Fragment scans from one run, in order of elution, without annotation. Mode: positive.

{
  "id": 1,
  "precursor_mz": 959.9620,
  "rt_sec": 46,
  "msms": [[123.113,355],[314.911,297],[509.933,304],[726.709,275],[742.832,340],[851.113,275],[885.509,319],[922.984,297],[957.996,470],[959.968,999]]
}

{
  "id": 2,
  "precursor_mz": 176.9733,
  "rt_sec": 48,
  "msms": [[107.127,115],[113.059,378],[115.982,352],[117.934,628],[128.952,999],[158.008,371],[158.956,346]]
}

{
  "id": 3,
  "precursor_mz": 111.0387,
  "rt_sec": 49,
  "msms": [[79.022,436],[87.000,999],[96.009,442],[99.008,456]]
}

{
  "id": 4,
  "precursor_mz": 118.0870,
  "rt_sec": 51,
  "msms": [[99.947,168],[102.970,243],[118.084,999]]
}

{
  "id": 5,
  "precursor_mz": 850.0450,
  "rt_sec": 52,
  "msms": [[236.949,226],[297.934,320],[412.844,236],[549.946,254],[676.962,231],[775.785,240],[801.504,353],[807.998,999],[808.997,264],[850.046,302]]
}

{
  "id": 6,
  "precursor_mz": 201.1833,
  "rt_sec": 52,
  "msms": [[75.046,999],[83.084,704],[128.951,833],[131.102,768],[156.141,692],[158.969,717],[183.982,781],[184.004,615],[185.165,756],[199.092,640]]
}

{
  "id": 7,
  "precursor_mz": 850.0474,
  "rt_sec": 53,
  "msms": [[222.126,431],[227.917,333],[319.924,346],[451.943,307],[546.901,300],[567.809,307],[655.993,353],[675.989,346],[807.997,999],[809.015,771]]
}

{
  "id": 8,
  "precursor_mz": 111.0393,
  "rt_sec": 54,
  "msms": [[87.005,261],[88.022,348],[93.022,251],[96.009,999],[97.029,656],[99.014,569],[100.032,487],[100.140,92],[102.041,430]]
}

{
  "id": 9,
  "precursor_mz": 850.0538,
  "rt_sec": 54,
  "msms": [[215.061,333],[291.935,312],[299.927,395],[304.933,361],[431.948,333],[543.963,333],[545.958,444],[664.313,354],[695.407,319],[807.989,999]]
}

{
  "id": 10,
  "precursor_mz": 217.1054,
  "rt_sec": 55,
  "msms": [[97.991,314],[112.034,296],[147.081,130],[156.980,278],[157.087,318],[159.079,139],[180.138,215],[194.979,278],[205.140,282],[217.104,999]]
}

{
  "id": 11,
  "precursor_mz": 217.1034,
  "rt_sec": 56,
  "msms": [[105.036,207],[153.089,190],[157.077,228],[191.057,232],[195.952,240],[198.969,253],[200.075,194],[200.160,55],[209.083,261],[217.104,999]]
}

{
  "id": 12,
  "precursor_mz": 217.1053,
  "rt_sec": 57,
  "msms": [[84.044,126],[129.068,133],[130.988,191],[154.949,166],[158.085,166],[159.970,173],[174.939,159],[191.065,177],[202.108,198],[217.104,999]]
}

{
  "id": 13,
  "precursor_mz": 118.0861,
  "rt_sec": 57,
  "msms": [[99.043,331],[100.030,148],[118.084,999]]
}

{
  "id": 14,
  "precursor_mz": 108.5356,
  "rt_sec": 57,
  "msms": [[87.003,429],[89.506,342],[89.642,241],[96.005,329],[97.514,510],[98.512,999]]
}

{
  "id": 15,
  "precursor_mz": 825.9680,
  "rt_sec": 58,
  "msms": [[166.026,389],[185.095,444],[236.970,451],[263.900,347],[271.914,368],[561.928,389],[605.868,437],[618.564,340],[670.100,430],[825.969,999]]
}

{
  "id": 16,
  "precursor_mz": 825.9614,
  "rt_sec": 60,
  "msms": [[157.079,310],[245.894,329],[263.913,266],[272.954,335],[365.951,316],[513.990,297],[693.940,525],[732.642,335],[766.950,329],[825.960,999]]
}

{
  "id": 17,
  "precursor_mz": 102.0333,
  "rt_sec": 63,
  "msms": [[100.036,999]]
}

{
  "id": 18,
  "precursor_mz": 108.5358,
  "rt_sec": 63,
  "msms": [[87.003,999],[98.971,699],[99.981,300]]
}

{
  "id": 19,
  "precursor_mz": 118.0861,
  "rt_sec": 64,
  "msms": [[98.956,185],[118.085,999]]
}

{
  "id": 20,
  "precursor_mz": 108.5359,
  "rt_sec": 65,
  "msms": [[98.512,999]]
}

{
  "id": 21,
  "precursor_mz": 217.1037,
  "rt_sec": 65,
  "msms": [[128.063,103],[153.933,68],[157.089,173],[181.162,92],[182.150,84],[189.040,65],[191.008,62],[200.120,97],[201.182,84],[217.104,999]]
}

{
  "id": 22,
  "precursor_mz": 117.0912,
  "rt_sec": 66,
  "msms": [[107.160,999]]
}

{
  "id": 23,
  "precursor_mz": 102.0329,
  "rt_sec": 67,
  "msms": [[79.020,375],[88.023,999],[97.029,476],[97.111,187],[102.032,539]]
}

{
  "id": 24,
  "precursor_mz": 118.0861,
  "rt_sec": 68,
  "msms": [[116.949,533],[116.966,610],[117.053,432],[118.089,999]]
}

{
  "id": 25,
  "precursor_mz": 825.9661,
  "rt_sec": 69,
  "msms": [[259.956,226],[266.886,179],[282.903,290],[307.898,209],[321.924,213],[351.755,196],[358.895,184],[409.177,205],[634.211,209],[825.965,999]]
}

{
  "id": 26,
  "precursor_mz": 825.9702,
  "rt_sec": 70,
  "msms": [[255.885,226],[271.931,269],[337.896,311],[357.855,320],[690.086,193],[695.963,203],[719.881,221],[790.019,212],[822.030,250],[825.971,999]]
}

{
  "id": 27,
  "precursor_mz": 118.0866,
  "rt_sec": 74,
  "msms": [[106.519,234],[118.086,999]]
}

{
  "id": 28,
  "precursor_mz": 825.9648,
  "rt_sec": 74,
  "msms": [[140.064,235],[185.078,295],[309.075,265],[359.914,260],[416.926,290],[583.909,215],[632.000,250],[668.403,270],[804.952,210],[825.973,999]]
}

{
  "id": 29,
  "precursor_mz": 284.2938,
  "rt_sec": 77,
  "msms": [[85.101,965],[109.099,627],[127.148,728],[135.120,880],[155.174,999],[177.154,915],[209.149,915],[243.133,678],[267.149,864],[267.181,644]]
}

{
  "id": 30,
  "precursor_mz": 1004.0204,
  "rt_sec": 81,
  "msms": [[86.096,412],[154.091,359],[339.932,397],[525.287,435],[548.944,313],[664.995,313],[736.354,336],[789.415,328],[943.990,999],[944.984,968]]
}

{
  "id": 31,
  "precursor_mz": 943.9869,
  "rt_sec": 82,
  "msms": [[295.198,202],[458.693,111],[576.783,149],[728.821,111],[788.874,111],[804.269,111],[811.055,129],[910.295,134],[920.707,161],[943.984,999]]
}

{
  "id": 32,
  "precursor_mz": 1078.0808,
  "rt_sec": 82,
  "msms": [[152.052,109],[157.084,999],[158.090,137],[159.061,172],[192.075,134],[532.006,167],[659.021,99],[676.988,99],[758.402,114],[974.313,117]]
}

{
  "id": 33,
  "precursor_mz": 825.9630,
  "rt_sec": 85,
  "msms": [[258.966,277],[313.878,261],[337.904,282],[469.920,241],[470.916,220],[491.296,246],[597.063,319],[726.151,251],[739.665,340],[825.961,999]]
}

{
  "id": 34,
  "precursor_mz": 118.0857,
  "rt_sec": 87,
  "msms": [[117.100,225],[118.035,201],[118.086,999]]
}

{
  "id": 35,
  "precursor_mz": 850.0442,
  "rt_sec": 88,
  "msms": [[173.847,601],[185.084,440],[232.927,508],[431.944,432],[543.963,576],[676.017,533],[808.000,999],[808.995,660],[809.003,669],[830.837,525]]
}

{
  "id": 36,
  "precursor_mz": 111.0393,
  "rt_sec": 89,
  "msms": [[79.015,702],[88.021,999],[96.009,729],[98.944,580],[99.010,918]]
}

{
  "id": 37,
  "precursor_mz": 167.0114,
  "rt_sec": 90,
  "msms": [[84.959,636],[91.957,688],[125.983,700],[130.965,726],[142.980,765],[144.000,804],[149.081,753],[150.012,739],[151.044,999],[151.099,688]]
}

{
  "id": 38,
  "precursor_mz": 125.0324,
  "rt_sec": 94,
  "msms": [[101.031,760],[125.033,999]]
}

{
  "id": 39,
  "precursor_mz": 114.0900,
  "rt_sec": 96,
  "msms": [[97.025,157],[97.068,49],[114.092,999]]
}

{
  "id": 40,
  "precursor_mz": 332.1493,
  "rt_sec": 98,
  "msms": [[105.031,371],[123.042,428],[149.011,450],[149.059,999],[222.091,314],[241.009,293],[254.913,485],[285.171,321],[297.320,342],[316.355,400]]
}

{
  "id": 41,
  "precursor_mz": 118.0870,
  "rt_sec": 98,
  "msms": [[99.045,300],[118.085,999]]
}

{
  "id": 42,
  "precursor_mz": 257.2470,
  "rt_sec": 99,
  "msms": [[97.098,453],[117.091,439],[151.095,404],[214.874,333],[214.976,404],[237.221,354],[240.152,553],[240.207,390],[242.059,333],[257.250,999]]
}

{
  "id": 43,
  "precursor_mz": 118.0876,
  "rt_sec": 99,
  "msms": [[110.133,87],[118.087,999]]
}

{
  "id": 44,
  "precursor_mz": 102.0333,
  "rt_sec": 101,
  "msms": [[79.017,532],[80.032,631],[88.021,999]]
}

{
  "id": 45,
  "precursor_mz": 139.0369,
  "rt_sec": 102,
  "msms": [[102.967,810],[108.535,566],[118.745,233],[139.035,999]]
}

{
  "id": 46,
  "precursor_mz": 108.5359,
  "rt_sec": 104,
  "msms": [[77.997,182],[87.006,224],[89.480,171],[95.507,192],[97.517,245],[98.056,157],[98.511,999],[98.578,42],[108.537,203]]
}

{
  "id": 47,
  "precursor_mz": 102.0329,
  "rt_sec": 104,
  "msms": [[88.021,999],[97.024,336]]
}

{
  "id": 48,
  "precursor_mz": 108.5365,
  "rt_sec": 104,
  "msms": [[87.004,482],[88.508,496],[96.012,552],[97.515,433],[98.512,999],[108.533,496]]
}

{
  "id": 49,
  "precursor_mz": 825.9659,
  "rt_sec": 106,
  "msms": [[241.945,671],[247.930,999],[264.899,805],[293.963,671],[295.188,716],[391.938,701],[552.817,686],[586.088,686],[821.995,731],[823.034,820]]
}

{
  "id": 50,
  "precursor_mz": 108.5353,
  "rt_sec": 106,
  "msms": [[82.064,999],[86.005,915],[90.947,886],[98.904,324]]
}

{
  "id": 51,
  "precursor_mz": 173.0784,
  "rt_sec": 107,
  "msms": [[86.954,396],[95.081,198],[125.963,339],[125.990,520],[150.017,520],[153.958,396],[155.108,446],[173.081,999]]
}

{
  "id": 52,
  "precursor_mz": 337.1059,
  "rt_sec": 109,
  "msms": [[125.041,382],[173.046,402],[185.019,268],[192.988,342],[291.114,282],[299.150,288],[309.138,315],[314.140,302],[319.283,490],[337.109,999]]
}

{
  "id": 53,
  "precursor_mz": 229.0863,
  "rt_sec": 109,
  "msms": [[105.030,643],[151.038,752],[152.040,657],[159.966,821],[182.201,999],[211.094,315]]
}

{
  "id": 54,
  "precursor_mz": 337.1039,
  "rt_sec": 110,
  "msms": [[159.928,306],[173.056,357],[181.106,423],[206.072,265],[293.081,209],[297.858,270],[318.204,235],[319.286,265],[321.204,270],[337.106,999]]
}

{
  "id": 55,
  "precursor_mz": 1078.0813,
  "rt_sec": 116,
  "msms": [[157.085,999],[158.085,76],[159.087,85],[478.945,48],[623.389,91],[687.978,59],[779.338,54],[815.137,109],[853.544,67],[922.017,52]]
}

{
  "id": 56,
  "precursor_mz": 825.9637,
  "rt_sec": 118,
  "msms": [[263.900,412],[337.905,491],[358.897,389],[477.032,349],[567.231,444],[581.908,436],[617.205,365],[784.024,452],[800.238,396],[825.971,999]]
}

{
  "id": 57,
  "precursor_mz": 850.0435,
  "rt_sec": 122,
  "msms": [[227.923,190],[237.997,274],[319.937,267],[408.863,260],[493.550,227],[526.860,201],[757.313,190],[777.169,183],[808.004,999],[809.024,190]]
}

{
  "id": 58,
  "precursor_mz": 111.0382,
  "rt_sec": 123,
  "msms": [[87.003,999],[91.029,185],[96.007,430],[97.028,860],[99.014,430],[100.927,112]]
}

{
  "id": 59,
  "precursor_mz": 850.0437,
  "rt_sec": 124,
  "msms": [[245.942,327],[248.914,315],[250.913,438],[460.984,339],[522.021,479],[541.055,350],[675.966,555],[808.003,999],[808.119,310],[850.036,444]]
}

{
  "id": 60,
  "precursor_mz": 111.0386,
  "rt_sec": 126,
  "msms": [[79.018,254],[87.002,561],[88.019,648],[95.048,438],[97.027,491],[99.001,526],[99.015,999],[99.136,237],[100.013,570],[106.015,579]]
}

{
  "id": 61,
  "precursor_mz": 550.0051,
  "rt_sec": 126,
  "msms": [[115.956,705],[155.149,459],[201.933,479],[240.885,404],[332.228,452],[365.997,410],[481.275,363],[510.494,370],[526.987,999],[527.499,410]]
}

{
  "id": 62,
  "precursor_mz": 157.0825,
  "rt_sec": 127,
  "msms": [[116.962,210],[136.954,243],[157.082,999]]
}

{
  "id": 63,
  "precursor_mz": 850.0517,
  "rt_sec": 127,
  "msms": [[182.078,310],[248.908,356],[315.935,299],[447.118,333],[471.953,304],[675.988,350],[677.977,500],[782.839,339],[807.994,999],[850.058,494]]
}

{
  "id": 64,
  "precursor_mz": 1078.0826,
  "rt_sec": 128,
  "msms": [[102.059,351],[154.091,277],[157.084,999],[158.089,331],[341.055,208],[394.832,203],[792.390,237],[846.577,213],[1017.360,223],[1057.990,208]]
}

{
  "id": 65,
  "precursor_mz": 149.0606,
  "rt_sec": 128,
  "msms": [[105.036,302],[118.012,369],[149.057,999]]
}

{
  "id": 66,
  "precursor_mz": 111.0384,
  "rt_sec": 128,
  "msms": [[79.018,517],[82.017,441],[87.002,661],[88.020,379],[96.009,923],[98.009,393],[99.011,999],[99.106,152],[111.039,165]]
}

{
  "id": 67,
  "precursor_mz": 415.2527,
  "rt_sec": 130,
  "msms": [[89.057,303],[107.071,424],[133.090,999],[161.116,325],[177.110,462],[228.188,401],[294.236,530],[336.984,318],[349.194,371],[357.159,394]]
}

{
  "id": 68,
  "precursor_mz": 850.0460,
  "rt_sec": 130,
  "msms": [[261.966,153],[319.944,194],[350.920,178],[433.962,162],[451.953,200],[480.002,159],[530.989,184],[563.983,206],[808.001,999],[850.046,265]]
}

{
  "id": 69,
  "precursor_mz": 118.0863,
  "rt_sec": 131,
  "msms": [[117.962,201],[118.085,999],[118.115,249],[118.479,110]]
}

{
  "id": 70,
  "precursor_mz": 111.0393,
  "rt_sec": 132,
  "msms": [[87.006,999],[95.930,216],[96.006,783],[99.017,567]]
}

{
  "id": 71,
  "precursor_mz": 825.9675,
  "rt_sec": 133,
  "msms": [[125.035,300],[215.125,313],[228.846,393],[245.903,326],[277.920,400],[321.218,333],[619.281,360],[683.823,300],[762.822,460],[825.961,999]]
}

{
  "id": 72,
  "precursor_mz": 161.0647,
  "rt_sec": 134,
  "msms": [[102.970,259],[125.988,321],[141.953,356],[143.996,335],[161.063,999]]
}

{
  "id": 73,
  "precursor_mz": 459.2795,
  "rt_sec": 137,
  "msms": [[89.060,745],[133.088,555],[162.819,349],[177.110,555],[221.135,312],[233.109,307],[277.125,301],[363.321,322],[391.092,322],[459.285,999]]
}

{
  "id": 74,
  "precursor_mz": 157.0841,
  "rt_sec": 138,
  "msms": [[95.970,252],[106.041,655],[106.999,705],[126.044,512],[130.064,445],[157.082,999]]
}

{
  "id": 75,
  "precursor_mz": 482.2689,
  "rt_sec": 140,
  "msms": [[225.045,220],[250.174,224],[262.932,193],[272.987,212],[295.878,157],[308.987,177],[441.236,177],[468.220,287],[480.372,236],[482.264,999]]
}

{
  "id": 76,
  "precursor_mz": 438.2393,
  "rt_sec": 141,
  "msms": [[157.077,697],[251.124,546],[293.200,628],[329.171,616],[336.174,442],[360.997,639],[370.227,465],[379.177,523],[416.236,593],[438.245,999]]
}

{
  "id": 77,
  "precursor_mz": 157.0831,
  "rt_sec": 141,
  "msms": [[113.037,315],[117.022,210],[128.110,84],[146.994,105],[157.085,999]]
}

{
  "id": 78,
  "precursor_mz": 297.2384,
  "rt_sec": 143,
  "msms": [[117.089,416],[165.087,462],[201.187,462],[206.926,490],[257.242,999],[261.188,684],[276.152,472],[278.088,462],[280.218,527],[297.241,647]]
}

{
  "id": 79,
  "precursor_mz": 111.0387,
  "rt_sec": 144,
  "msms": [[88.021,255],[88.525,237],[89.132,44],[90.340,98],[98.511,999],[99.009,230],[99.286,73]]
}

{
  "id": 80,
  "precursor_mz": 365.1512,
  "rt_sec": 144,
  "msms": [[97.103,338],[177.025,561],[230.195,384],[234.111,423],[271.203,353],[326.006,384],[331.141,430],[332.144,353],[336.204,384],[365.151,999]]
}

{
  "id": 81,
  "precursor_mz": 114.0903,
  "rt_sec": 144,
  "msms": [[97.060,246],[114.093,999]]
}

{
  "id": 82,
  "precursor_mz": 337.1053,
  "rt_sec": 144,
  "msms": [[118.944,464],[134.087,464],[171.142,456],[229.107,448],[287.152,401],[305.739,464],[318.267,425],[319.222,417],[319.284,763],[337.103,999]]
}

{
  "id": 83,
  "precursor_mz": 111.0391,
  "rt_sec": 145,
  "msms": [[78.000,707],[87.000,634],[91.029,621],[99.017,999],[99.967,256]]
}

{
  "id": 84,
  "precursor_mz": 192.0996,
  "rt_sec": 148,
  "msms": [[136.051,173],[136.957,170],[167.978,269],[169.976,78],[172.957,187],[175.099,180],[181.074,112],[181.092,54],[192.101,999]]
}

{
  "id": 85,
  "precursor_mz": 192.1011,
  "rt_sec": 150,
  "msms": [[88.952,305],[140.900,390],[149.944,489],[154.939,418],[159.054,510],[167.976,298],[169.060,326],[175.107,475],[175.152,390],[192.102,999]]
}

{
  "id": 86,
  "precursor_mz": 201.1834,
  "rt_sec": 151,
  "msms": [[84.958,490],[129.971,647],[130.999,481],[149.985,416],[150.985,509],[159.004,416],[163.149,472],[176.969,490],[177.986,481],[201.187,999]]
}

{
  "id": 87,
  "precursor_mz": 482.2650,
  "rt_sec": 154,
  "msms": [[171.064,219],[259.136,243],[328.085,314],[357.227,238],[416.098,247],[419.284,314],[438.022,314],[443.205,290],[457.158,257],[482.265,999]]
}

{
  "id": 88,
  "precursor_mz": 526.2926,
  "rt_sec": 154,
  "msms": [[248.012,132],[281.120,145],[288.947,221],[289.908,142],[425.395,167],[425.838,142],[428.143,170],[431.176,180],[491.252,151],[526.289,999]]
}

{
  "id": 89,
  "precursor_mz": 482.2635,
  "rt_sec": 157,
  "msms": [[272.143,313],[275.159,529],[312.769,320],[326.394,477],[357.437,340],[407.052,372],[422.182,425],[438.988,333],[477.444,359],[482.265,999]]
}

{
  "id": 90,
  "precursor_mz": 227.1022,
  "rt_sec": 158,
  "msms": [[125.095,175],[145.933,169],[149.067,152],[149.133,159],[161.061,243],[189.040,142],[204.972,155],[209.152,175],[213.980,223],[227.105,999]]
}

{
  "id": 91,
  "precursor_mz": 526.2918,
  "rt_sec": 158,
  "msms": [[221.156,169],[275.146,128],[303.269,241],[313.216,116],[465.231,128],[501.318,158],[509.026,143],[509.897,119],[518.149,110],[526.289,999]]
}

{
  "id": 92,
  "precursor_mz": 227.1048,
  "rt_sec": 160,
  "msms": [[113.133,67],[114.954,61],[117.072,58],[133.099,66],[170.152,58],[183.075,62],[196.085,66],[206.084,78],[207.054,88],[227.106,999]]
}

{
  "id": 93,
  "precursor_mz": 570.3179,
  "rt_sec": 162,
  "msms": [[267.155,143],[316.950,134],[320.919,158],[393.139,162],[419.226,125],[425.268,128],[483.279,198],[509.120,140],[526.349,168],[570.312,999]]
}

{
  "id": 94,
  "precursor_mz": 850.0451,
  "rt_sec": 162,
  "msms": [[175.989,247],[247.928,214],[289.109,243],[416.248,226],[588.019,255],[675.987,328],[789.963,206],[808.003,999],[809.011,324],[850.042,498]]
}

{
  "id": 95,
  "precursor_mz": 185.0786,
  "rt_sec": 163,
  "msms": [[114.952,729],[117.145,460],[125.030,555],[125.099,809],[125.986,856],[141.094,904],[143.994,460],[154.074,999],[163.007,650],[163.106,190]]
}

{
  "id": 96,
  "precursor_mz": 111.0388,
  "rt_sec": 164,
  "msms": [[87.003,626],[88.024,287],[96.007,583],[97.005,320],[99.014,999],[100.028,287],[108.016,335],[109.032,229],[111.043,301]]
}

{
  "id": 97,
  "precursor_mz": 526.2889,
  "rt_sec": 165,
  "msms": [[231.903,111],[234.876,173],[249.006,130],[259.136,130],[295.954,154],[344.101,114],[455.277,160],[485.918,179],[524.258,143],[526.288,999]]
}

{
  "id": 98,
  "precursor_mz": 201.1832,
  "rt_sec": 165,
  "msms": [[111.078,999],[137.054,867],[139.073,940],[141.959,485],[149.130,470],[150.981,808],[167.096,984],[180.016,749],[184.965,514],[201.182,646]]
}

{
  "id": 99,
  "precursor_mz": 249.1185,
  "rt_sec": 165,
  "msms": [[155.995,105],[160.051,92],[161.069,123],[179.004,81],[187.028,99],[205.086,116],[217.071,99],[227.102,108],[231.050,73],[249.118,999]]
}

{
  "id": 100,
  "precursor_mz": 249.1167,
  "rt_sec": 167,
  "msms": [[145.022,49],[162.110,51],[183.072,53],[205.093,112],[221.117,50],[227.105,118],[229.123,68],[232.077,60],[247.174,64],[249.116,999]]
}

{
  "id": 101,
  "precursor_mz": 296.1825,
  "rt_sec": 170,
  "msms": [[89.061,986],[91.068,921],[128.103,776],[133.082,723],[159.004,749],[169.111,999],[176.061,881],[179.001,736],[189.051,749],[278.132,776]]
}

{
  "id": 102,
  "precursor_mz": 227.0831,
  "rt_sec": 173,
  "msms": [[98.019,98],[116.030,113],[121.064,224],[125.034,78],[158.048,79],[167.054,339],[176.060,999],[177.023,95],[195.031,77],[213.044,83]]
}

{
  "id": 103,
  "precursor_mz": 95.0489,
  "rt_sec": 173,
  "msms": [[83.037,86],[95.049,999]]
}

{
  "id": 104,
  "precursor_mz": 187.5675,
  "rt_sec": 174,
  "msms": [[91.065,195],[97.029,168],[128.901,171],[140.078,198],[170.067,201],[175.041,290],[176.029,171],[176.059,999],[177.019,316],[178.974,204]]
}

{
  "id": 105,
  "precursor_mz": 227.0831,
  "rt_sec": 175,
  "msms": [[80.007,66],[103.056,75],[121.064,176],[163.050,92],[167.054,313],[176.032,70],[176.059,999],[195.034,114],[203.007,63],[213.041,130]]
}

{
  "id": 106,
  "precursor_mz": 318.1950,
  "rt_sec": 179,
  "msms": [[89.074,763],[124.083,827],[133.086,999],[155.100,881],[173.040,773],[177.109,763],[199.053,709],[227.060,623],[258.154,687],[303.283,677]]
}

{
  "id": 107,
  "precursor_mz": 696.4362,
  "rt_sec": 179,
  "msms": [[133.087,131],[177.113,124],[328.985,142],[444.206,134],[552.041,162],[576.177,157],[632.380,131],[679.407,369],[680.419,357],[696.430,999]]
}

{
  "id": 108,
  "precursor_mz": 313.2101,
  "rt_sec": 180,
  "msms": [[97.062,559],[111.072,543],[133.086,847],[166.086,967],[177.114,775],[183.075,591],[199.129,623],[221.136,543],[296.178,991],[307.170,999]]
}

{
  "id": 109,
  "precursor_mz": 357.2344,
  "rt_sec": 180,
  "msms": [[89.057,407],[164.101,487],[177.117,395],[227.078,432],[232.123,376],[287.280,432],[329.198,555],[339.723,376],[340.205,999],[341.209,413]]
}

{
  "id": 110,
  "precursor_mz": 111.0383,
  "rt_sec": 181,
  "msms": [[97.031,470],[98.511,999],[99.010,322],[100.174,120],[111.041,279]]
}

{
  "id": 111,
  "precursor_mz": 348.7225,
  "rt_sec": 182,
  "msms": [[177.108,952],[180.136,316],[199.119,335],[243.149,608],[283.174,349],[303.125,306],[326.145,999],[340.208,325],[340.262,306],[348.726,288]]
}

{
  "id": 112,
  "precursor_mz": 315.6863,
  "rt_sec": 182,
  "msms": [[89.060,999],[133.084,762],[149.098,391],[166.096,397],[188.104,618],[199.129,417],[210.113,927],[233.069,453],[272.140,391],[307.166,741]]
}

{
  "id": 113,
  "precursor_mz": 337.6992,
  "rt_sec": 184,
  "msms": [[89.060,730],[102.069,797],[133.084,741],[144.075,718],[166.090,886],[177.109,999],[188.098,808],[232.160,831],[254.139,730],[329.190,718]]
}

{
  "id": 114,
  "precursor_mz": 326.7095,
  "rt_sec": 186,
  "msms": [[89.059,999],[124.078,152],[133.085,648],[133.106,197],[144.070,159],[177.115,369],[178.121,161],[223.007,150],[318.193,507],[318.697,170]]
}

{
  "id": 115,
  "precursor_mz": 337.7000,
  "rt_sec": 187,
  "msms": [[89.059,800],[102.066,570],[133.086,981],[144.076,513],[166.089,447],[221.138,623],[232.126,517],[265.167,667],[319.199,407],[329.191,999]]
}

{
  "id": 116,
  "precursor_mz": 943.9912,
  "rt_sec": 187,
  "msms": [[235.055,116],[293.003,104],[321.992,123],[568.875,109],[686.815,116],[757.379,125],[784.101,118],[891.749,116],[898.446,133],[943.988,999]]
}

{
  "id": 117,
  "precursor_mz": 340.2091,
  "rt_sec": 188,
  "msms": [[89.059,833],[124.078,516],[133.086,511],[146.103,402],[155.102,696],[163.075,298],[177.110,999],[202.874,289],[278.888,312],[319.137,317]]
}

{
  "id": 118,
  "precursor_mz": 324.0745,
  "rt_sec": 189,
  "msms": [[88.066,360],[92.889,386],[117.932,330],[121.031,963],[122.034,371],[156.204,345],[190.996,391],[244.067,402],[257.054,999],[266.062,587]]
}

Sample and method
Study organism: Homo sapiens
Instrument: maXis
Preparation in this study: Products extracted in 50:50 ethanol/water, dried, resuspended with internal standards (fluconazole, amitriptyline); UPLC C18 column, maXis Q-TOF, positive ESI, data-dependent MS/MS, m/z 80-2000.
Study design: Personal beauty products brought in by volunteers were analysed by LC-MS/MS to catalogue ingredients that later appear on skin. The products were sampled before the study (T0) and when volunteers returned to their normal routine (weeks 7-9). Each run is one product from one volunteer.
Material: personal beauty product
Method: UPLC-Q-TOF maXis positive mode
Dataset: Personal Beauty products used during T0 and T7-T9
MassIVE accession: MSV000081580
